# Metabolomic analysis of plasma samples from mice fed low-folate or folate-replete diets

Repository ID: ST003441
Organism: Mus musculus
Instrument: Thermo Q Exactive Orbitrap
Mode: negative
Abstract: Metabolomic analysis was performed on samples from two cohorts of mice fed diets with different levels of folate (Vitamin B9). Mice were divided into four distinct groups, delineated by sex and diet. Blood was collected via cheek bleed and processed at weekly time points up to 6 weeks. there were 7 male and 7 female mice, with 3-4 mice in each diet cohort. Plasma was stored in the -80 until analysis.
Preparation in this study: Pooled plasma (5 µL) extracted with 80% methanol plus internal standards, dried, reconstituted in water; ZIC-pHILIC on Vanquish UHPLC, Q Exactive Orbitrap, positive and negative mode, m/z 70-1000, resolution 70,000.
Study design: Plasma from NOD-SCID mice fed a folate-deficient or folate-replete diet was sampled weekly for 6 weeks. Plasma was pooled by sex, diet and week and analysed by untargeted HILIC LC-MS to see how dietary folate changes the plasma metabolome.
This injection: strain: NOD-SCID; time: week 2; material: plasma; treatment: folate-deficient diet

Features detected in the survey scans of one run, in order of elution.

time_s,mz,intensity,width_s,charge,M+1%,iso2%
569,306.068,4.3e4,12,-,-,-
570,113.036,3.4e5,13,-,-,-
570,125.005,2.9e5,16,-,-,-
570,543.018,1.5e5,16,-,-,-
570,272.008,1.4e5,15,-,-,-
570,257.078,1.3e5,9,-,-,-
570,591.140,8.3e4,10,-,-,-
570,216.831,7.3e4,78,-,-,-
570,473.163,6.4e4,12,-,-,-
570,116.935,5.8e4,137,-,-,-
570,888.021,5.7e4,20,-,-,-
570,227.794,5.6e4,19,-,-,-
570,245.013,5.6e4,12,-,-,-
570,166.023,5.3e4,19,-,-,-
570,295.061,3.8e4,8,-,-,-
570,298.024,3.7e4,14,-,-,-
570,127.015,3.7e4,21,-,-,-
571,223.799,2.5e5,103,-,-,-
571,391.104,9.9e4,9,-,-,-
571,408.045,9.1e4,14,-,-,-
571,125.013,7.4e4,15,-,-,-
571,668.033,7.3e4,13,-,-,-
571,336.142,5.1e4,9,-,-,-
571,404.106,4.4e4,17,-,-,-
571,213.077,4.2e4,62,-,-,-
571,200.057,4.1e4,9,-,-,-
571,96.009,4.0e4,30,-,-,-
571,236.078,3.9e4,23,-,-,-
572,267.073,1.4e5,13,-,-,-
572,114.936,1.1e5,212,-,-,-
572,311.110,9.3e4,16,-,-,-
572,243.018,8.9e4,12,-,-,-
572,124.026,6.0e4,12,-,-,-
572,167.108,5.8e4,46,-,-,-
572,169.088,5.2e4,88,-,-,-
572,144.046,3.6e4,84,-,-,-
573,286.978,2.3e5,20,-,-,-
573,273.000,2.0e5,21,-,-,-
573,173.046,1.6e5,39,-,-,-
573,266.089,1.3e5,12,-,-,-
573,479.925,1.0e5,8,-,-,-
573,123.993,8.4e4,9,-,-,-
573,293.082,8.3e4,9,-,-,-
573,189.077,6.6e4,8,-,-,-
573,310.997,5.6e4,13,-,-,-
573,425.040,4.0e4,8,-,-,-
573,488.106,3.9e4,13,-,-,-
575,278.043,1.6e5,13,-,-,-
575,564.999,9.9e4,19,-,-,-
575,419.958,7.8e4,14,-,-,-
575,206.011,6.8e4,21,-,-,-
575,409.100,5.7e4,14,-,-,-
575,218.011,5.5e4,21,-,-,-
575,154.088,4.4e4,20,-,-,-
575,418.097,4.2e4,6,-,-,-
575,137.105,4.0e4,29,-,-,-
576,401.947,1.1e5,15,-,-,-
576,453.928,8.8e4,16,-,-,-
576,299.970,7.3e4,15,-,-,-
576,172.831,6.8e4,12,-,-,-
576,168.837,6.8e4,13,-,-,-
576,298.973,6.1e4,27,-,-,-
576,249.150,5.8e4,36,-,-,-
576,293.100,5.3e4,9,-,-,-
576,220.808,5.0e4,12,-,-,-
576,418.114,4.0e4,9,-,-,-
576,174.829,3.8e4,11,-,-,-
576,242.052,3.6e4,22,-,-,-
577,145.051,2.6e5,12,-,-,-
577,212.835,1.7e5,88,-,-,-
577,222.044,1.5e5,11,-,-,-
577,99.045,1.1e5,16,-,-,-
577,202.120,1.1e5,13,-,-,-
577,314.041,6.4e4,26,-,-,-
577,325.079,5.7e4,13,-,-,-
577,273.008,5.6e4,22,-,-,-
577,357.940,4.7e4,21,-,-,-
577,218.811,4.7e4,12,-,-,-
577,305.012,4.0e4,14,-,-,-
578,170.834,1.2e5,14,-,-,-
578,153.029,4.0e4,13,-,-,-
578,215.812,3.9e4,9,-,-,-
578,181.088,3.7e4,18,-,-,-
579,116.929,7.0e4,75,-,-,-
579,313.052,6.1e4,14,-,-,-
579,269.965,5.3e4,7,-,-,-
579,298.990,4.2e4,7,-,-,-
579,216.810,3.9e4,13,-,-,-
579,342.099,3.8e4,11,-,-,-
581,225.100,3.1e5,11,1,11,-
581,225.796,1.3e5,102,-,-,-
581,265.020,1.2e5,12,-,-,-
581,144.067,1.1e5,14,-,-,-
581,155.947,7.7e4,14,-,-,-
581,166.030,7.4e4,11,-,-,-
581,207.037,4.7e4,15,-,-,-
581,342.998,4.4e4,8,-,-,-
581,176.045,3.8e4,12,-,-,-
582,170.046,9.2e4,14,-,-,-
582,193.036,9.0e4,25,-,-,-
582,321.131,7.5e4,14,-,-,-
582,313.114,4.7e4,11,-,-,-
582,301.060,4.7e4,11,-,-,-
582,122.968,3.8e4,15,-,-,-
582,323.063,3.8e4,34,-,-,-
583,173.958,1.5e5,18,-,-,-
583,319.028,1.3e5,16,-,-,-
583,261.073,1.2e5,11,-,-,-
583,243.063,9.2e4,12,-,-,-
583,162.961,4.4e4,13,-,-,-
583,194.940,4.0e4,18,-,-,-
584,91.022,4.8e5,9,-,-,-
584,208.935,2.9e5,20,-,-,-
584,251.032,2.1e5,11,-,-,-
584,204.052,1.6e5,12,-,-,-
584,239.066,1.1e5,8,-,-,-
584,199.073,1.0e5,9,-,-,-
584,86.025,9.0e4,14,-,-,-
584,161.057,8.5e4,13,-,-,-
584,310.903,6.3e4,15,-,-,-
584,156.944,5.2e4,15,-,-,-
585,329.031,1.2e5,11,-,-,-
585,265.148,7.0e4,28,-,-,-
585,597.602,6.8e4,19,-,-,-
585,238.128,5.6e4,23,-,-,-
585,201.077,5.2e4,68,-,-,-
585,72.009,5.1e4,9,-,-,-
585,243.147,4.4e4,11,-,-,-
585,200.057,4.2e4,11,-,-,-
585,298.914,4.1e4,13,-,-,-
585,134.047,4.1e4,7,-,-,-
585,206.047,3.6e4,12,-,-,-
586,896.910,3.4e5,16,2,79,-
586,288.106,1.6e5,8,-,-,-
586,210.932,1.5e5,20,-,-,-
586,272.087,1.5e5,9,-,-,-
586,286.913,1.3e5,15,-,-,-
586,308.043,8.4e4,11,-,-,-
586,255.040,6.0e4,6,-,-,-
586,136.041,4.2e4,31,-,-,-
586,221.155,4.1e4,32,-,-,-
586,166.010,3.9e4,8,-,-,-
586,232.047,3.9e4,9,-,-,-
586,170.083,3.8e4,69,-,-,-
586,253.042,3.5e4,7,-,-,-
588,231.060,3.4e5,7,-,-,-
588,265.083,2.4e5,11,-,-,-
588,282.008,2.1e5,8,-,-,-
588,340.068,2.0e5,13,1,27,-
588,355.979,1.7e5,7,-,-,-
588,174.955,1.1e5,16,-,-,-
588,307.115,9.5e4,12,-,-,-
588,233.925,9.3e4,11,-,-,-
588,77.029,8.9e4,11,-,-,-
588,279.000,8.3e4,9,-,-,-
588,292.892,8.3e4,15,-,-,-
588,144.028,8.0e4,8,-,-,-
588,433.058,6.6e4,11,-,-,-
588,182.013,6.6e4,8,-,-,-
588,888.571,5.9e4,16,-,-,-
588,288.910,5.7e4,18,-,-,-
588,234.922,5.5e4,13,-,-,-
588,279.998,5.0e4,8,-,-,-
588,145.992,4.8e4,7,-,-,-
588,173.057,4.2e4,7,-,-,-
588,359.986,4.2e4,8,-,-,-
588,289.994,4.1e4,5,-,-,-
588,284.991,4.1e4,7,-,-,-
588,144.016,4.1e4,8,-,-,-
588,215.093,4.0e4,42,-,-,-
588,231.982,4.0e4,7,-,-,-
588,107.039,3.5e4,7,-,-,-
589,74.025,4.1e5,9,-,-,-
589,139.007,3.5e5,57,-,-,-
589,238.040,1.5e5,8,-,-,-
589,235.068,1.4e5,7,-,-,-
589,446.153,1.1e5,8,-,-,-
589,238.109,1.1e5,90,-,-,-
589,175.062,8.7e4,15,-,-,-
589,337.968,8.6e4,8,-,-,-
589,236.031,7.3e4,7,-,-,-
589,302.056,6.8e4,11,-,-,-
589,273.071,6.2e4,7,-,-,-
589,277.145,5.0e4,29,-,-,-
589,465.992,5.0e4,7,-,-,-
589,272.884,4.9e4,55,-,-,-
589,556.167,4.8e4,8,-,-,-
589,208.010,4.3e4,7,-,-,-
589,411.091,3.8e4,13,-,-,-
590,301.114,1.3e5,6,-,-,-
590,337.079,1.1e5,16,-,-,-
590,189.041,1.0e5,14,-,-,-
590,898.414,8.3e4,15,-,-,-
590,205.072,7.2e4,25,-,-,-
590,388.015,5.3e4,7,-,-,-
590,292.085,5.2e4,8,-,-,-
590,597.936,4.9e4,16,-,-,-
590,136.992,4.9e4,64,-,-,-
590,873.610,4.3e4,20,-,-,-
590,164.036,4.1e4,12,-,-,-
